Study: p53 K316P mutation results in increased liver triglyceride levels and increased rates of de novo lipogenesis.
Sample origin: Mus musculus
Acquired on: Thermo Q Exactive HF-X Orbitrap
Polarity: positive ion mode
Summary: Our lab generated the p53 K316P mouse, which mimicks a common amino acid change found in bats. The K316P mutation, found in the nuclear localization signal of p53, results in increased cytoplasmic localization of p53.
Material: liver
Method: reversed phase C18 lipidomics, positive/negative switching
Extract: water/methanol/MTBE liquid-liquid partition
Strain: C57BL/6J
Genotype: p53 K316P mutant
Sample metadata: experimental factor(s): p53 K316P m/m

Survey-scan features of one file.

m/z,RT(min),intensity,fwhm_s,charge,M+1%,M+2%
724.7177,13.54,4.3e6,5,-,-,-
559.4723,13.56,7.9e6,10,-,-,-
604.5316,13.56,7.5e6,10,-,-,-
313.2737,13.56,4.4e6,11,-,-,-
343.2955,13.56,3.3e6,34,-,-,-
1276.3541,13.58,2.3e7,5,1,117,109
585.4879,13.58,2.2e7,7,1,37,-
925.8010,13.58,3.1e6,15,-,-,-
569.4566,13.61,2.5e7,8,1,48,-
1499.9913,13.61,1.8e7,10,1,96,-
587.5036,13.61,1.4e7,8,1,49,-
967.7135,13.61,1.1e7,7,1,50,-
865.7283,13.61,1.0e7,5,-,-,-
1016.8657,13.61,8.5e6,7,1,68,-
889.7242,13.61,8.4e6,7,-,-,-
979.7738,13.61,7.5e6,14,-,-,-
839.7121,13.61,6.6e6,7,-,-,-
1004.8640,13.63,2.7e7,7,1,67,31
1022.8172,13.63,2.3e7,8,1,85,-
561.4878,13.63,2.0e7,7,1,39,-
962.8164,13.63,1.2e7,5,-,-,-
1030.8777,13.63,7.4e6,7,-,-,-
885.7295,13.63,7.3e6,8,-,-,-
1797.4913,13.63,5.0e6,8,-,-,-
766.6909,13.65,1.5e7,5,1,46,-
958.7861,13.65,8.1e6,5,1,82,-
1504.0278,13.65,7.0e6,5,-,-,-
467.4098,13.65,6.8e6,4,-,-,-
1001.7566,13.65,6.0e6,5,-,-,-
1803.4514,13.65,5.6e6,5,-,-,-
805.7103,13.65,4.0e6,14,-,-,-
523.4711,13.65,3.1e6,10,-,-,-
519.4410,13.67,2.2e7,5,1,44,-
823.6792,13.67,1.3e7,5,1,61,-
675.5352,13.67,1.2e7,8,1,64,28
891.6845,13.70,2.5e7,10,1,75,-
545.4567,13.70,2.5e7,11,1,41,-
956.7788,13.70,1.4e7,7,-,-,-
671.5035,13.70,1.3e7,5,1,59,-
914.8187,13.70,1.1e7,7,1,70,-
928.8335,13.70,9.9e6,7,1,65,-
865.6696,13.70,8.7e6,5,-,-,-
1747.4735,13.70,5.9e6,19,-,-,-
218.6782,13.72,1.3e7,49,-,-,-
617.5137,13.74,1.4e7,7,-,-,-
980.8655,13.76,2.8e7,7,-,-,-
1749.4913,13.76,2.3e7,10,1,94,68
1776.5118,13.76,2.3e7,5,-,-,-
918.7032,13.76,2.1e7,7,-,-,-
861.7330,13.76,2.1e7,8,1,76,-
1723.4760,13.76,1.6e7,10,1,91,68
218.6818,13.76,1.6e7,15,-,-,-
953.8361,13.76,7.3e6,15,-,-,-
781.6333,13.76,7.3e6,7,-,-,-
1352.3746,13.79,2.2e7,7,-,-,-
835.7188,13.79,1.7e7,14,1,59,-
1351.3770,13.79,1.6e7,7,-,-,-
875.7648,13.79,7.9e6,7,-,-,-
967.7155,13.79,7.1e6,10,-,-,-
311.2369,13.81,1.2e7,5,-,-,-
1773.4923,13.81,1.1e7,12,1,98,-
551.4960,13.81,7.3e6,8,-,-,-
1799.5053,13.81,6.9e6,16,1,165,-
990.8492,13.83,2.6e7,8,1,58,-
942.7032,13.83,1.7e7,8,-,-,-
1004.8644,13.83,1.6e7,10,1,59,-
962.8162,13.83,7.5e6,10,-,-,-
261.2215,13.83,4.7e6,8,-,-,-
954.8477,13.88,2.5e7,18,1,59,-
1427.9992,13.88,2.4e7,8,1,92,36
1471.0379,13.88,2.2e7,10,1,76,39
1480.0298,13.88,2.2e7,8,1,100,46
1476.9952,13.88,1.6e7,10,-,-,-
912.8015,13.88,1.3e7,4,1,41,-
1450.9863,13.88,1.0e7,8,-,-,-
673.5196,13.88,1.0e7,5,-,-,-
1445.0226,13.88,9.1e6,5,-,-,-
535.4729,13.88,8.2e6,5,-,-,-
1497.0550,13.88,7.5e6,5,-,-,-
863.7094,13.90,2.2e7,4,-,-,-
867.7434,13.90,1.9e7,5,-,-,-
889.7236,13.90,1.6e7,7,1,66,-
969.7271,13.90,1.1e7,8,-,-,-
806.7236,13.90,8.4e6,8,-,-,-
1502.0071,13.90,8.4e6,8,1,83,-
559.4725,13.90,5.5e6,8,-,-,-
585.4885,13.92,2.1e7,5,-,-,-
958.7922,13.92,1.6e7,15,1,37,-
677.5492,13.92,1.6e7,12,1,44,-
981.7895,13.92,7.8e6,10,-,-,-
1018.8795,13.92,6.3e6,7,1,100,-
613.5198,13.92,6.2e6,8,-,-,-
1024.8323,13.95,1.8e7,11,1,63,23
1828.5446,13.95,1.0e7,5,-,-,-
964.8313,13.95,8.9e6,5,-,-,-
1806.4770,13.95,6.8e6,5,1,146,98
943.7143,13.97,2.6e7,8,1,72,-
981.8673,13.97,1.9e7,11,-,-,-
269.2265,13.97,1.7e7,7,-,-,-
337.2737,13.97,1.6e7,37,-,-,-
